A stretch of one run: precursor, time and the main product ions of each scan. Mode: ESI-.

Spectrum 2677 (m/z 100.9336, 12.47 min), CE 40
Low abundance (0-15%): 53.9006 55.9691 80.0045
Abundant (50-100%): 100.9337

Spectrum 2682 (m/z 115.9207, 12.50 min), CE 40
Less abundant (15-50%): 64.0283 100.9995 103.0646 115.9205
Abundant (50-100%): 99.9260

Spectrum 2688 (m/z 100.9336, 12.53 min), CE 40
Low abundance (0-15%): 63.5070 71.6640 77.3647 86.9421
Abundant (50-100%): 100.9337

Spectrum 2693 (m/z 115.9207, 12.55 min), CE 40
Less abundant (15-50%): 86.9248 108.8509
Abundant (50-100%): 99.9259 115.9206

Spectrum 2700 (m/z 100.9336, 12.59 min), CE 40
Low abundance (0-15%): 51.3232 54.0374 64.2918 84.7457
Abundant (50-100%): 100.9336

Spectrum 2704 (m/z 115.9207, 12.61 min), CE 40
Less abundant (15-50%): 78.9256
Abundant (50-100%): 99.9259 115.9209

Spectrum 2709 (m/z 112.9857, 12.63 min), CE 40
Low abundance (0-15%): 112.9861
Abundant (50-100%): 68.9957

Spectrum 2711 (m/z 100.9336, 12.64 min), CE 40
Low abundance (0-15%): 54.9158 63.0059
Abundant (50-100%): 100.9336

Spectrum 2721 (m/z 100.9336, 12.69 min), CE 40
Low abundance (0-15%): 50.3483 51.8502 55.6414 58.1088 69.6721 78.4981 79.1397 97.8059 98.9916
Abundant (50-100%): 100.9337

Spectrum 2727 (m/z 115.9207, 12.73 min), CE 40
Less abundant (15-50%): 53.9752
Abundant (50-100%): 99.9257 115.9207

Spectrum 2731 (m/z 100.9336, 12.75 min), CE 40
Low abundance (0-15%): 66.0499 66.2069 78.7503
Abundant (50-100%): 100.9336

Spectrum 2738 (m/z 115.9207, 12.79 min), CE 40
Less abundant (15-50%): 91.0097 92.1085 115.9207
Abundant (50-100%): 99.9259

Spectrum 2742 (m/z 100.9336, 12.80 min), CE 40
Low abundance (0-15%): 100.3102
Abundant (50-100%): 99.9258 100.9337

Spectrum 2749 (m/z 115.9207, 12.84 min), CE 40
Abundant (50-100%): 53.3148 64.7562 92.2927 99.9258

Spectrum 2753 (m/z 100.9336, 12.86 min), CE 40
Low abundance (0-15%): 60.9203 80.9303 84.9730
Abundant (50-100%): 100.9336

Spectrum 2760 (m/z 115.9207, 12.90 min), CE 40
Low abundance (0-15%): 58.9203 81.0137 115.9207
Abundant (50-100%): 99.9258

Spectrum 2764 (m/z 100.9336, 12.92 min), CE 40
Low abundance (0-15%): 66.0930 67.9984
Abundant (50-100%): 100.9336

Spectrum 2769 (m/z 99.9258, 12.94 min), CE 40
Low abundance (0-15%): 53.0529 53.8712 56.3190 59.1417 60.0901 64.2488 81.4828 82.5419 85.2073 95.2225
Abundant (50-100%): 99.9258

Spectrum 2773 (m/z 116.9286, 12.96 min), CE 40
Low abundance (0-15%): 73.0294 100.9258
Less abundant (15-50%): 99.9258
Abundant (50-100%): 116.9286

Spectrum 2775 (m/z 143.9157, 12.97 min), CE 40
Low abundance (0-15%): 100.9261 143.9157
Abundant (50-100%): 99.9258

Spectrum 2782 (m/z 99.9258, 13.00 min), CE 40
Low abundance (0-15%): 50.5945 55.4264 57.8418 76.5974
Abundant (50-100%): 99.9258

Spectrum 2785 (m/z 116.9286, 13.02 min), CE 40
Low abundance (0-15%): 73.0294 100.9259
Less abundant (15-50%): 99.9258
Abundant (50-100%): 116.9286

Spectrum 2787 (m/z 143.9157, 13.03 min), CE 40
Low abundance (0-15%): 100.9259 143.9156
Abundant (50-100%): 99.9258

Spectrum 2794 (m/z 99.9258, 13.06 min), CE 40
Low abundance (0-15%): 60.1968 67.9972 75.0431 81.5729
Abundant (50-100%): 99.9258

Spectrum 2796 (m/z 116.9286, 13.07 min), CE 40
Low abundance (0-15%): 73.0294 100.9261
Less abundant (15-50%): 99.9258
Abundant (50-100%): 116.9286

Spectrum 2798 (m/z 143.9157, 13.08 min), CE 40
Low abundance (0-15%): 100.9259 143.9156
Abundant (50-100%): 99.9258

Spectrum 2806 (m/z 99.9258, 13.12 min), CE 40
Low abundance (0-15%): 51.8735 57.1157 57.9254 71.4668 88.3319
Abundant (50-100%): 99.9258

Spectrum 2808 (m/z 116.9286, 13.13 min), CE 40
Low abundance (0-15%): 73.0295 100.9259
Less abundant (15-50%): 99.9258
Abundant (50-100%): 116.9286

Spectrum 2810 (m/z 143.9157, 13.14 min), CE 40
Low abundance (0-15%): 100.9260 143.9156
Abundant (50-100%): 99.9258

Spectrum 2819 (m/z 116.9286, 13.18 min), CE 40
Low abundance (0-15%): 73.0294 100.9258 113.9196
Less abundant (15-50%): 99.9258
Abundant (50-100%): 116.9286

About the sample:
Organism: Homo sapiens
MS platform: Thermo Q Exactive HF-X Orbitrap
Sample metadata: method: reversed phase C18, negative mode; material: monocytes (cultured cells); treatment: beta-glucan plus physiologic carbon sources; chromatography: Reversed phase; ACQUITY UPLC BEH C18 (100 x 2.1mm,1.7um); sample source: Cultured cells
Project: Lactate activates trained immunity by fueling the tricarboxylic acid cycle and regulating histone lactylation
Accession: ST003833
